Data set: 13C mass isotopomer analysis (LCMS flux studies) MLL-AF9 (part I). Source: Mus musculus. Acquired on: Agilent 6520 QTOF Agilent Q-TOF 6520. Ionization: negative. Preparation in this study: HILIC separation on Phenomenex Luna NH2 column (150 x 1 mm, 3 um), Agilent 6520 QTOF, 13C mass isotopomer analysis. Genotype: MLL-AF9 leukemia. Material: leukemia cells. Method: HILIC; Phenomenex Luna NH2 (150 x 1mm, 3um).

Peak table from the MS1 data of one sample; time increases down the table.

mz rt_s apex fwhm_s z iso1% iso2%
601.231 405 1.6e3 91 - - -
802.541 406 3.1e3 16 1 57 -
391.288 406 2.2e3 92 - - -
749.555 406 1.7e3 19 - - -
360.119 406 1.4e3 33 - - -
177.025 407 2.2e3 12 - - -
803.541 407 1.7e3 12 - - -
272.100 408 1.3e3 13 - - -
207.068 409 4.6e3 330 - - -
243.085 409 1.5e3 9 - - -
828.558 409 1.3e3 12 - - -
479.172 410 3.0e3 94 - - -
221.092 410 1.8e3 19 - - -
826.543 410 1.7e3 7 - - -
146.027 410 1.2e3 41 - - -
286.100 411 2.0e3 42 - - -
466.172 412 3.8e3 98 - - -
293.159 412 1.5e3 21 - - -
289.060 413 1.9e3 11 - - -
871.562 414 1.7e3 19 - - -
846.619 415 1.7e3 8 - - -
241.118 416 2.9e3 15 - - -
211.078 416 1.8e3 26 - - -
193.055 416 1.2e3 16 - - -
293.154 417 1.7e3 9 - - -
386.824 417 1.2e3 67 - - -
289.057 418 2.1e3 83 - - -
390.825 419 1.6e3 175 - - -
168.037 420 1.8e3 14 - - -
939.529 421 1.5e3 24 - - -
345.102 422 2.0e3 13 - - -
763.569 422 1.8e3 11 - - -
196.028 422 1.8e3 26 - - -
383.110 423 2.1e3 9 - - -
317.117 423 1.6e3 14 - - -
294.069 424 6.0e3 74 1 16 -
763.557 424 1.7e3 11 - - -
227.200 424 1.5e3 115 - - -
749.565 426 1.7e3 10 - - -
847.591 426 1.3e3 6 - - -
181.069 427 3.3e3 39 - - -
439.068 427 1.7e3 45 - - -
317.115 428 1.6e3 17 - - -
243.083 429 2.3e3 44 - - -
187.107 430 2.4e3 33 - - -
383.109 432 3.1e3 34 - - -
271.151 432 1.8e3 30 - - -
424.790 432 1.4e3 40 - - -
659.549 434 2.7e3 120 - - -
653.117 434 2.3e3 28 - - -
884.571 434 1.8e3 41 - - -
754.549 434 1.5e3 6 1 57 -
517.149 434 1.3e3 60 - - -
323.071 434 1.3e3 45 - - -
345.097 435 1.7e3 9 - - -
395.273 435 1.3e3 81 - - -
1006.584 436 3.3e3 28 1 63 -
272.005 436 2.5e3 19 - - -
846.630 436 2.5e3 17 - - -
388.829 436 1.7e3 19 - - -
399.052 436 1.6e3 112 - - -
633.139 436 1.4e3 23 - - -
642.592 436 1.3e3 77 - - -
558.988 436 1.3e3 27 - - -
871.557 437 2.3e3 95 - - -
638.208 437 2.1e3 87 1 47 -
395.093 437 1.5e3 31 - - -
763.544 437 1.5e3 6 - - -
743.556 438 5.8e3 82 - - -
750.566 438 3.1e3 60 2 62 -
881.167 438 2.1e3 21 1 39 -
1131.598 438 1.8e3 24 - - -
677.536 438 1.8e3 11 - - -
523.029 438 1.8e3 21 - - -
744.570 439 6.1e3 53 1 59 79
273.000 439 3.7e3 31 - - -
500.052 439 3.5e3 16 - - -
748.576 439 3.3e3 49 - - -
771.062 439 3.1e3 18 - - -
528.106 439 2.4e3 34 - - -
327.033 439 2.3e3 30 - - -
620.458 439 1.4e3 14 1 58 -
687.603 439 1.3e3 74 - - -
788.531 439 1.3e3 22 - - -
756.152 440 3.4e3 21 1 30 33
251.020 440 3.1e3 18 - - -
506.124 440 2.8e3 26 - - -
417.999 440 2.2e3 31 - - -
670.605 440 1.7e3 64 - - -
624.065 441 5.5e3 16 1 24 29
501.068 441 4.7e3 12 - - -
874.095 441 3.2e3 15 1 32 53
537.006 441 2.8e3 23 - - -
374.036 441 2.4e3 18 - - -
682.587 442 2.1e3 74 - - -
896.074 442 1.9e3 17 - - -
503.092 442 1.5e3 33 - - -
702.550 442 1.5e3 27 - - -
1032.592 442 1.4e3 22 - - -
79.957 443 5.3e3 30 - - -
